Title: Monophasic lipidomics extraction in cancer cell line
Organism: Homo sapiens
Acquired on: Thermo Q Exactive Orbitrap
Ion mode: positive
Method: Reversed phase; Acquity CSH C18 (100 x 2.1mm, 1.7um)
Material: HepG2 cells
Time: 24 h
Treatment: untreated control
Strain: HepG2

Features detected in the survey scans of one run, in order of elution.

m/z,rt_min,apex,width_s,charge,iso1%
671.5597,11.27,2.6e6,5,1,46
631.5674,11.27,1.2e6,5,1,44
661.5177,11.27,7.9e5,7,1,44
710.6673,11.27,6.1e5,7,1,47
339.2900,11.27,3.8e5,6,1,26
885.4619,11.27,3.0e5,6,1,40
826.6336,11.28,8.0e5,5,1,47
687.5335,11.28,4.0e5,5,1,41
791.5194,11.28,3.1e5,5,1,53
828.6937,11.29,5.8e6,5,1,54
850.6755,11.29,4.7e6,5,1,52
810.6834,11.29,1.9e6,5,1,56
766.7090,11.29,6.5e5,5,1,56
970.6348,11.29,5.8e5,5,1,61
854.7035,11.29,4.0e5,10,1,60
696.6292,11.29,3.7e5,5,1,48
866.6499,11.29,2.6e5,5,1,48
1090.5949,11.29,2.4e5,5,1,52
658.6125,11.30,3.1e5,4,1,40
780.7248,11.30,2.4e5,5,1,61
636.6309,11.31,5.1e6,4,1,45
723.7356,11.32,6.2e5,6,1,52
720.7629,11.34,2.6e5,8,-,-
610.6154,11.35,3.0e6,4,1,44
572.8044,11.35,5.5e5,74,-,-
812.6937,11.35,3.5e5,7,-,-
697.7200,11.35,2.8e5,4,1,45
580.6044,11.35,1.5e6,4,1,42
452.8449,11.35,7.3e5,76,-,-
772.2757,11.35,6.9e5,4,1,73
670.7804,11.35,4.1e5,10,-,-
430.8629,11.35,3.6e5,74,-,-
910.7001,11.35,2.4e5,8,-,-
667.7083,11.36,6.3e5,4,1,51
800.6996,11.36,6.0e5,4,1,51
666.6400,11.36,3.3e5,4,1,51
681.7249,11.36,3.0e5,4,1,57
822.6806,11.36,2.9e5,4,1,53
828.6486,11.38,3.2e5,6,1,50
988.7673,11.39,2.6e5,5,1,61
